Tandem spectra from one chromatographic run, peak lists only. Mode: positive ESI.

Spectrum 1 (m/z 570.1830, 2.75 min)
{"mz_array": [529.0281, 401.1443, 400.1404, 355.0808, 289.0695, 263.1130, 262.1082, 251.1116, 250.1076, 238.1081, 206.0547, 205.0498, 153.0175, 139.0382],
 "intensity_array": [352, 322, 2129, 284, 242, 692, 4907, 1588, 10000, 265, 280, 1254, 260, 375]}

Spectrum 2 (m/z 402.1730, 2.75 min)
{"mz_array": [388.1385, 387.2013, 384.1440, 361.0041, 339.0831, 317.9817, 274.1028, 262.1084, 251.1094, 250.1074, 205.0485, 163.0394, 153.0186, 139.0444],
 "intensity_array": [505, 521, 2236, 982, 769, 588, 742, 1727, 1467, 10000, 1571, 505, 526, 635]}

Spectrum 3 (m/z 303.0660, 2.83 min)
{"mz_array": [288.0585, 287.0543, 203.0346, 180.0386, 179.0347, 177.0558, 161.0237, 154.0213, 153.0558, 153.0190, 151.0352, 139.0392, 133.0291, 111.0087],
 "intensity_array": [319, 2080, 1061, 857, 10000, 617, 434, 272, 366, 3475, 294, 878, 511, 478]}

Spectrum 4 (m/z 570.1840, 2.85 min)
{"mz_array": [418.1505, 402.1447, 401.1425, 400.1393, 356.0861, 355.0819, 327.0867, 263.1110, 262.1078, 250.1079, 239.1113, 238.1079, 217.0508, 139.0394],
 "intensity_array": [330, 340, 1755, 6851, 619, 2717, 1139, 1720, 10000, 1207, 236, 1647, 795, 493]}

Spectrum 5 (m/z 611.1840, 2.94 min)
{"mz_array": [574.0249, 496.0087, 443.1480, 405.0104, 400.1331, 357.9739, 354.0920, 309.1186, 303.0481, 289.0715, 284.9482, 195.0891, 153.0169, 139.0394],
 "intensity_array": [1005, 986, 1055, 1780, 1423, 1004, 1091, 1550, 10000, 1045, 1676, 1949, 1644, 2074]}

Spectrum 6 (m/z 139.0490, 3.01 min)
{"mz_array": [121.0303, 115.0523, 111.0711, 111.0448, 102.0138, 100.9573, 98.9858, 98.9622, 97.9673, 95.0493, 93.0319, 65.0405, 63.9970, 60.9859],
 "intensity_array": [3693, 909, 871, 3476, 5268, 4438, 2775, 10000, 1680, 1218, 913, 923, 965, 1033]}

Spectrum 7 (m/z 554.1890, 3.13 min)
{"mz_array": [416.1353, 385.1433, 384.1449, 339.0868, 282.0970, 273.0781, 263.1114, 262.1069, 252.1146, 251.1108, 250.1075, 205.0499, 177.0556, 123.0460],
 "intensity_array": [213, 281, 1282, 195, 340, 377, 361, 1654, 150, 1428, 10000, 994, 210, 185]}

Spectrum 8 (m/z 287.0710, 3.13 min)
{"mz_array": [271.0233, 231.0668, 227.1085, 225.9768, 206.9376, 195.0997, 170.9149, 168.9188, 165.0895, 163.0385, 151.0745, 147.0454, 139.0397, 123.0457],
 "intensity_array": [1091, 1259, 1342, 2920, 1413, 8029, 996, 1800, 10000, 1210, 7326, 1002, 6913, 1129]}

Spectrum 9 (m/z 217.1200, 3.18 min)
{"mz_array": [199.0965, 177.0917, 174.0841, 173.0813, 156.0745, 155.0712, 134.9563, 129.0549, 127.0760, 112.0476, 111.0448, 101.0605, 89.0598, 83.0492],
 "intensity_array": [711, 615, 733, 7129, 1091, 10000, 384, 461, 578, 372, 4985, 1038, 378, 896]}

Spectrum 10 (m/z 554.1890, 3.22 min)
{"mz_array": [385.1474, 384.1442, 340.0884, 339.0856, 311.0925, 264.1117, 263.1112, 262.1078, 251.1114, 250.1072, 217.0507, 153.0170, 139.0377, 123.0434],
 "intensity_array": [587, 2622, 309, 1322, 329, 273, 1582, 10000, 268, 1704, 585, 230, 186, 302]}

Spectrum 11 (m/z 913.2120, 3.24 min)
{"mz_array": [609.1259, 593.1280, 471.0949, 455.0986, 439.1035, 423.1053, 302.0732, 301.0709, 289.0711, 285.0761, 163.0393, 151.0396, 139.0384, 123.0446],
 "intensity_array": [2761, 1930, 4119, 2896, 4746, 2979, 1763, 10000, 5254, 6479, 1631, 1921, 2812, 4365]}

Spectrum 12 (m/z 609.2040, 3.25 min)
{"mz_array": [465.1261, 464.1260, 463.1247, 442.1166, 413.1260, 406.1270, 303.0885, 303.0508, 302.0721, 301.0710, 289.0432, 153.0156, 139.0413, 85.0307],
 "intensity_array": [503, 1685, 7417, 267, 264, 221, 924, 948, 1733, 10000, 312, 400, 390, 226]}

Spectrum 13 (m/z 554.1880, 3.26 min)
{"mz_array": [402.1548, 385.1459, 384.1449, 339.0868, 263.1110, 262.1076, 252.1127, 251.1111, 250.1527, 250.1080, 206.0533, 205.0497, 177.0555],
 "intensity_array": [141, 265, 1163, 174, 228, 1543, 150, 1519, 177, 10000, 130, 906, 144]}

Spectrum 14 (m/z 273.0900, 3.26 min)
{"mz_array": [197.9426, 195.9364, 191.0721, 179.9373, 175.1080, 165.9383, 158.0810, 153.0197, 150.9515, 149.9466, 147.0433, 139.0404, 123.0448, 107.0499],
 "intensity_array": [1826, 10000, 2160, 4185, 2018, 6246, 972, 8164, 4779, 2043, 3972, 5505, 6100, 1904]}

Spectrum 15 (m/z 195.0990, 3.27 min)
{"mz_array": [180.1088, 179.1062, 161.0942, 152.1084, 139.0692, 138.0670, 135.1181, 135.0432, 133.1020, 114.9474, 113.9647, 110.0732, 107.0877, 72.9373],
 "intensity_array": [295, 2383, 759, 246, 948, 10000, 937, 668, 776, 337, 4045, 779, 525, 949]}

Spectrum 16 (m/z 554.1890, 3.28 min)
{"mz_array": [402.1555, 385.1466, 384.1454, 339.0871, 263.1085, 262.1081, 252.1147, 251.1107, 250.1081, 205.0506, 177.0552, 153.0197, 123.0436],
 "intensity_array": [138, 253, 1229, 220, 263, 1489, 153, 1366, 10000, 792, 109, 173, 163]}

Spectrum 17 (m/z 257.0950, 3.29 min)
{"mz_array": [255.0722, 255.0595, 220.1021, 219.0992, 216.9731, 207.0861, 179.9642, 178.9516, 178.9403, 151.0394, 136.9300, 134.9571, 107.0507, 101.9486],
 "intensity_array": [170, 371, 1407, 10000, 166, 192, 901, 653, 834, 179, 1114, 767, 1818, 208]}

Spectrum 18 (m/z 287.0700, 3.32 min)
{"mz_array": [271.0585, 249.0404, 231.0662, 205.0569, 205.0441, 179.0703, 168.9191, 165.0226, 163.0400, 153.0191, 151.0419, 147.0443, 139.0403, 111.0103],
 "intensity_array": [888, 560, 842, 719, 810, 520, 1124, 483, 3628, 2190, 1111, 713, 10000, 521]}

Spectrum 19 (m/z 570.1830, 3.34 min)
{"mz_array": [418.1500, 401.1420, 400.1396, 356.0839, 355.0812, 337.0735, 327.0869, 263.1114, 262.1074, 251.1058, 250.1063, 238.1100, 217.0479, 139.0390],
 "intensity_array": [457, 1302, 4556, 605, 2549, 436, 1288, 1287, 10000, 433, 1998, 1439, 804, 983]}

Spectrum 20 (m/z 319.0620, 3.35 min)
{"mz_array": [279.0328, 263.0607, 262.9942, 243.9944, 233.0399, 228.1031, 217.0521, 217.0428, 206.9956, 204.9996, 153.9333, 139.0386, 137.0583, 123.1148],
 "intensity_array": [4983, 7478, 4970, 5213, 5065, 4427, 7235, 10000, 5117, 4918, 6003, 5655, 5560, 5560]}

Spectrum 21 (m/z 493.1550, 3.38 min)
{"mz_array": [493.1499, 430.1800, 343.0761, 341.1364, 333.0868, 332.0817, 331.1095, 331.0797, 309.0576, 289.0656, 177.0587, 153.0175, 147.0433, 139.0399],
 "intensity_array": [540, 284, 242, 284, 523, 1829, 521, 10000, 294, 315, 329, 612, 879, 1909]}

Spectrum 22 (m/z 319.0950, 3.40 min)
{"mz_array": [303.0347, 279.0548, 243.0321, 238.0264, 225.0209, 209.0456, 197.0462, 179.0358, 168.0381, 167.0347, 165.0548, 147.0449, 139.0403, 123.0442],
 "intensity_array": [735, 763, 701, 355, 724, 336, 446, 421, 792, 10000, 1130, 1681, 337, 980]}

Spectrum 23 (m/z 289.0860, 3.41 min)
{"mz_array": [249.0475, 247.0593, 245.0486, 209.0436, 208.9736, 206.9435, 205.0502, 179.0740, 168.9221, 163.0392, 151.0393, 140.0427, 139.0404, 123.0428],
 "intensity_array": [1148, 725, 629, 1095, 739, 673, 1246, 876, 698, 1884, 1099, 1054, 10000, 1032]}

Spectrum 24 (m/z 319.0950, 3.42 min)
{"mz_array": [319.0906, 301.0578, 280.0888, 241.9945, 229.1248, 168.0349, 167.0370, 165.0520, 163.0370, 153.0546, 153.0188, 147.0467, 139.0392, 131.0504],
 "intensity_array": [1437, 1213, 1601, 1738, 1249, 1775, 7941, 2155, 2526, 1280, 3964, 7027, 2692, 10000]}

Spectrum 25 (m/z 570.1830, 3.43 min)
{"mz_array": [401.1425, 400.1382, 355.0827, 327.0851, 274.1111, 263.1095, 262.1076, 252.1122, 251.1114, 250.1073, 206.0516, 205.0493, 177.0520, 153.0217],
 "intensity_array": [580, 1671, 334, 394, 228, 854, 5757, 170, 1379, 10000, 194, 1006, 221, 193]}

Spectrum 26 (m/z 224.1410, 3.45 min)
{"mz_array": [181.0679, 166.0580, 165.0559, 163.0799, 141.9597, 121.0643, 119.0496, 101.9497, 97.9695, 94.0737, 93.0703, 79.0549, 60.0809, 58.0648],
 "intensity_array": [468, 1161, 10000, 340, 414, 2616, 494, 1505, 1421, 290, 2606, 681, 572, 322]}

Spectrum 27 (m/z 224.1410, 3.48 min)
{"mz_array": [166.0600, 165.0560, 141.9592, 138.9588, 123.0787, 121.0658, 119.0494, 103.0570, 101.9513, 97.9691, 94.0750, 93.0699, 91.0533, 79.0542],
 "intensity_array": [972, 10000, 1346, 266, 424, 2812, 558, 328, 1651, 1820, 256, 3619, 692, 781]}

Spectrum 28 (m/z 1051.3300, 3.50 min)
{"mz_array": [455.1550, 441.1394, 310.1002, 309.0976, 304.0536, 303.0503, 291.0870, 279.0860, 165.0554, 163.0600, 148.0485, 147.0451, 145.0501, 85.0287],
 "intensity_array": [617, 1833, 1910, 10000, 758, 4517, 844, 974, 366, 500, 384, 3955, 880, 470]}

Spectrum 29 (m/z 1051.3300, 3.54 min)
{"mz_array": [455.1569, 441.1380, 310.1027, 309.0981, 304.0552, 303.0513, 291.0859, 279.1126, 279.0820, 163.0569, 147.0675, 147.0459, 145.0491, 129.0559],
 "intensity_array": [490, 1392, 1758, 10000, 692, 4697, 1070, 507, 483, 594, 508, 3555, 1292, 468]}

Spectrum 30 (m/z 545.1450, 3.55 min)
{"mz_array": [491.0905, 464.1797, 403.1012, 393.0501, 367.2406, 354.2302, 349.2451, 309.0944, 153.0201, 148.0464, 147.0445, 139.0394, 129.0563, 73.0282],
 "intensity_array": [2627, 3999, 5767, 1686, 2079, 2137, 2216, 2761, 4414, 1726, 10000, 4084, 2118, 3577]}

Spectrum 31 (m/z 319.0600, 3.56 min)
{"mz_array": [303.1393, 275.0972, 259.0562, 237.0758, 233.0823, 228.0319, 195.8303, 167.0347, 163.9833, 153.0205, 148.0492, 137.0558, 123.0441, 90.8983],
 "intensity_array": [8972, 10000, 7877, 9693, 9366, 8558, 8658, 7857, 10000, 8351, 8972, 9012, 9379, 8351]}

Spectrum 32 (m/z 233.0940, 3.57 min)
{"mz_array": [231.0644, 195.9380, 195.0900, 193.9307, 190.0602, 175.9198, 175.0411, 171.0037, 165.9390, 152.9030, 150.9481, 149.9457, 133.9487, 118.9243],
 "intensity_array": [5009, 4176, 2495, 10000, 2224, 5117, 2001, 1708, 2527, 4684, 1910, 2007, 4501, 2888]}

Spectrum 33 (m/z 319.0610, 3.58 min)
{"mz_array": [247.0623, 213.0524, 201.9825, 199.9276, 179.0346, 168.0502, 168.0395, 167.0339, 165.0558, 165.0176, 147.0432, 139.0411, 123.0451, 119.0473],
 "intensity_array": [675, 461, 449, 432, 579, 437, 983, 10000, 2377, 469, 2278, 596, 1053, 564]}

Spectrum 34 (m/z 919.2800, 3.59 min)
{"mz_array": [455.1575, 310.0999, 309.0972, 304.0523, 303.0512, 291.0879, 179.0537, 163.0596, 148.0479, 147.0447, 145.0511, 129.0583, 127.0378, 85.0295],
 "intensity_array": [591, 1245, 10000, 541, 5786, 1530, 552, 816, 425, 4053, 2484, 381, 1056, 1162]}

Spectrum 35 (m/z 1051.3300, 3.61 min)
{"mz_array": [611.1450, 455.1543, 441.1421, 310.1016, 309.0984, 304.0547, 303.0499, 291.0873, 279.0860, 163.0609, 148.0481, 147.0449, 145.0515, 85.0296],
 "intensity_array": [517, 655, 983, 1854, 10000, 1387, 8857, 787, 1394, 670, 838, 7559, 920, 534]}

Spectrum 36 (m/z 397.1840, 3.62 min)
{"mz_array": [380.1622, 379.1558, 354.1467, 353.1411, 351.1216, 336.1374, 335.1278, 325.1067, 274.1119, 273.1119, 243.1020, 213.0909, 151.0762, 137.0605],
 "intensity_array": [865, 3200, 4988, 985, 2976, 868, 1019, 1006, 1292, 10000, 2337, 1132, 1495, 4592]}

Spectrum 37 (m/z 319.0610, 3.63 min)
{"mz_array": [301.0756, 280.1053, 259.0789, 250.8548, 245.0567, 241.0498, 240.9321, 199.9342, 179.0364, 167.0715, 167.0391, 165.0604, 163.0700, 139.0378],
 "intensity_array": [5692, 4205, 10000, 4489, 6306, 4209, 7164, 4205, 9229, 5437, 8733, 4717, 7282, 4095]}

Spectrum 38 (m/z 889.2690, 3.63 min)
{"mz_array": [587.1980, 441.1405, 310.1006, 309.0973, 304.0531, 303.0508, 293.1017, 291.0869, 261.0799, 165.0554, 148.0482, 147.0681, 147.0446, 129.0556],
 "intensity_array": [441, 811, 1713, 10000, 968, 6587, 475, 920, 682, 450, 436, 941, 6816, 898]}

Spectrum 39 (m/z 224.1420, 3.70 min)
{"mz_array": [209.1150, 166.0590, 165.0549, 141.9608, 137.0624, 121.0647, 119.0497, 101.9513, 97.9686, 94.0725, 93.0706, 91.0527, 79.0548, 60.0821],
 "intensity_array": [204, 919, 10000, 726, 249, 2927, 373, 1391, 1391, 198, 3771, 212, 642, 465]}

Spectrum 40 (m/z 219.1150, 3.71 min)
{"mz_array": [201.0912, 191.1063, 190.0950, 189.0911, 186.0694, 175.0753, 174.0680, 159.0798, 157.0650, 141.0710, 136.9308, 135.1161, 134.9566, 131.0862],
 "intensity_array": [5163, 1097, 1484, 10000, 935, 1822, 4214, 2825, 1554, 1031, 1415, 1287, 1215, 1676]}

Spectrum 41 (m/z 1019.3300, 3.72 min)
{"mz_array": [455.1602, 441.1404, 311.0977, 310.1011, 309.0986, 293.1078, 291.0888, 288.0563, 287.0554, 279.0932, 163.0601, 147.0638, 147.0448, 129.0539],
 "intensity_array": [798, 950, 820, 2302, 10000, 825, 1508, 917, 5688, 740, 1211, 779, 5479, 1770]}

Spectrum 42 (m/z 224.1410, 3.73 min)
{"mz_array": [166.0601, 165.0551, 141.9603, 138.9726, 137.9663, 122.0683, 121.0659, 101.9499, 97.9699, 93.0706, 91.0542, 79.0552, 60.0804, 58.0663],
 "intensity_array": [1081, 10000, 483, 369, 290, 338, 2785, 1204, 705, 3497, 371, 1025, 360, 268]}

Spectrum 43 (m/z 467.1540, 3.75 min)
{"mz_array": [389.0834, 305.0930, 304.0928, 304.0544, 303.0869, 184.0731, 179.0355, 167.0324, 165.0553, 153.0198, 148.0515, 147.0441, 139.0404, 123.0439],
 "intensity_array": [157, 244, 522, 167, 3696, 188, 852, 167, 195, 243, 645, 10000, 232, 514]}

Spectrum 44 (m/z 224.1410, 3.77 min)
{"mz_array": [182.9611, 166.0590, 165.0559, 142.9764, 141.9599, 137.9655, 122.0704, 121.0654, 113.9646, 101.9506, 97.9782, 97.9689, 93.0710, 79.0551],
 "intensity_array": [299, 1299, 10000, 355, 813, 391, 321, 2976, 299, 1789, 316, 1084, 3159, 1013]}

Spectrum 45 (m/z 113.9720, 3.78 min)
{"mz_array": [89.0358, 88.9710, 77.0390, 75.0301, 73.9866, 72.9379, 68.9811, 59.0740, 58.0666],
 "intensity_array": [1938, 1617, 781, 892, 892, 3401, 781, 4963, 10000]}

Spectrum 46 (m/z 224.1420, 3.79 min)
{"mz_array": [166.0585, 165.0556, 142.9749, 141.9592, 141.9373, 138.9717, 122.0699, 121.0657, 119.0488, 101.9499, 97.9704, 93.0702, 79.0544, 60.0803],
 "intensity_array": [809, 10000, 457, 381, 225, 420, 242, 2475, 246, 1360, 821, 3537, 482, 251]}

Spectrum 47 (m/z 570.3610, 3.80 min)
{"mz_array": [554.3278, 553.3345, 552.3304, 535.3228, 534.3192, 517.3163, 516.3096, 453.2489, 452.2408, 413.2129, 412.2097, 185.0767, 184.0735, 104.1073],
 "intensity_array": [502, 1974, 8932, 1721, 7287, 500, 1733, 1596, 6891, 950, 3704, 840, 10000, 6928]}

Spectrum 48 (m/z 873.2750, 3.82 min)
{"mz_array": [441.1445, 381.1929, 310.1046, 309.0983, 291.0853, 288.0606, 287.0559, 279.0858, 261.0765, 165.0556, 148.0467, 147.0655, 147.0451, 129.0552],
 "intensity_array": [1284, 405, 1675, 10000, 1606, 1472, 6699, 1252, 408, 488, 930, 776, 8799, 1824]}

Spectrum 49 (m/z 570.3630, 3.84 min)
{"mz_array": [553.3337, 552.3392, 552.3169, 534.3167, 516.3090, 491.0367, 490.0369, 452.2426, 413.2142, 412.2126, 325.9815, 262.1064, 184.0731, 104.1077],
 "intensity_array": [1804, 6343, 3363, 6148, 2269, 1195, 3474, 1773, 3276, 10000, 1486, 1245, 8079, 7015]}

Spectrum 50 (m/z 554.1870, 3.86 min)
{"mz_array": [415.2234, 385.1464, 384.1450, 339.0867, 311.0947, 263.1107, 262.1072, 251.1092, 250.1075, 217.0525, 205.0491, 177.0537, 153.0213, 123.0473],
 "intensity_array": [232, 501, 1421, 446, 206, 526, 3264, 1582, 10000, 292, 1295, 210, 183, 231]}

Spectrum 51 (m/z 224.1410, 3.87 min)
{"mz_array": [166.0580, 165.0554, 163.0723, 142.9760, 141.9582, 137.9642, 125.0952, 121.0660, 113.9647, 101.9499, 97.9701, 93.0709, 79.0535, 58.0647],
 "intensity_array": [914, 10000, 685, 533, 789, 453, 381, 2314, 344, 2027, 1464, 2672, 805, 496]}

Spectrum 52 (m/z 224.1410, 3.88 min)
{"mz_array": [182.9627, 166.0593, 165.0551, 163.0734, 141.9574, 137.9661, 121.0654, 119.0508, 101.9509, 97.9696, 93.0705, 79.0561, 60.0804, 58.0653],
 "intensity_array": [340, 806, 10000, 2727, 520, 646, 3357, 447, 1409, 1404, 3706, 556, 357, 415]}

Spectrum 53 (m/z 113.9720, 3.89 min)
{"mz_array": [98.9599, 96.0428, 91.0049, 90.0494, 89.0695, 83.0614, 77.0399, 76.0419, 72.9421, 58.0625],
 "intensity_array": [4446, 6114, 7410, 4262, 2945, 10000, 9631, 4262, 8893, 7685]}

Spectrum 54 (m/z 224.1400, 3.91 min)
{"mz_array": [166.0592, 165.0553, 163.0736, 141.9588, 122.0689, 121.0667, 119.0486, 101.9492, 97.9690, 94.0730, 93.0701, 79.0546, 60.0829, 58.0648],
 "intensity_array": [1012, 10000, 1302, 774, 381, 2977, 440, 2201, 1329, 486, 3067, 979, 392, 577]}

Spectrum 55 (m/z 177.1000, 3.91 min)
{"mz_array": [161.1332, 149.0641, 149.0233, 139.0045, 137.9646, 125.0625, 118.0851, 116.0063, 98.9627, 97.9914, 96.0551, 95.9775, 69.0458, 56.9641],
 "intensity_array": [1328, 1534, 2480, 2013, 4062, 1153, 1561, 1490, 10000, 2979, 2183, 1044, 3732, 1512]}

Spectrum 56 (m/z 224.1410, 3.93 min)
{"mz_array": [166.0576, 165.0549, 163.0707, 141.9582, 138.9733, 137.9633, 122.0650, 121.0647, 119.0496, 101.9495, 97.9684, 93.0705, 91.0527, 79.0545],
 "intensity_array": [1063, 10000, 245, 655, 294, 404, 339, 2512, 398, 1634, 1449, 2950, 329, 809]}

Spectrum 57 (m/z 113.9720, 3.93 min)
{"mz_array": [95.0532, 91.0536, 77.0444, 77.0376, 75.0267, 72.9988, 62.0230, 58.0647],
 "intensity_array": [4350, 4367, 3388, 3689, 2677, 10000, 4930, 4049]}

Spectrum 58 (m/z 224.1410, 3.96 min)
{"mz_array": [167.0603, 166.0644, 166.0531, 165.0556, 141.9590, 138.9762, 121.0646, 119.0459, 101.9502, 97.9699, 93.0698, 79.0548, 60.0807, 58.0635],
 "intensity_array": [234, 254, 552, 10000, 969, 368, 3273, 437, 2009, 1489, 3071, 721, 393, 985]}

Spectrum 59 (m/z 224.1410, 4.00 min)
{"mz_array": [182.9623, 166.0574, 165.0552, 141.9621, 137.9639, 121.0658, 119.0499, 101.9496, 99.9686, 97.9690, 93.0700, 79.0543, 77.0392, 60.0817],
 "intensity_array": [454, 576, 10000, 340, 478, 2305, 666, 1853, 288, 1025, 3481, 307, 304, 315]}

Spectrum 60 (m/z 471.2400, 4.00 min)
{"mz_array": [339.1837, 335.0944, 333.0771, 330.9939, 319.0789, 313.0692, 271.0592, 202.9964, 163.1482, 163.0505, 153.0176, 148.0440, 139.0398, 137.1366],
 "intensity_array": [763, 5144, 10000, 586, 725, 633, 771, 1051, 856, 683, 1488, 781, 1596, 679]}

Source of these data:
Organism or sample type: Camellia sinensis
Study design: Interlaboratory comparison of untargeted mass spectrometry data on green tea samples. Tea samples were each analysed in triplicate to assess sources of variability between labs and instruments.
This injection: material: green tea
Study: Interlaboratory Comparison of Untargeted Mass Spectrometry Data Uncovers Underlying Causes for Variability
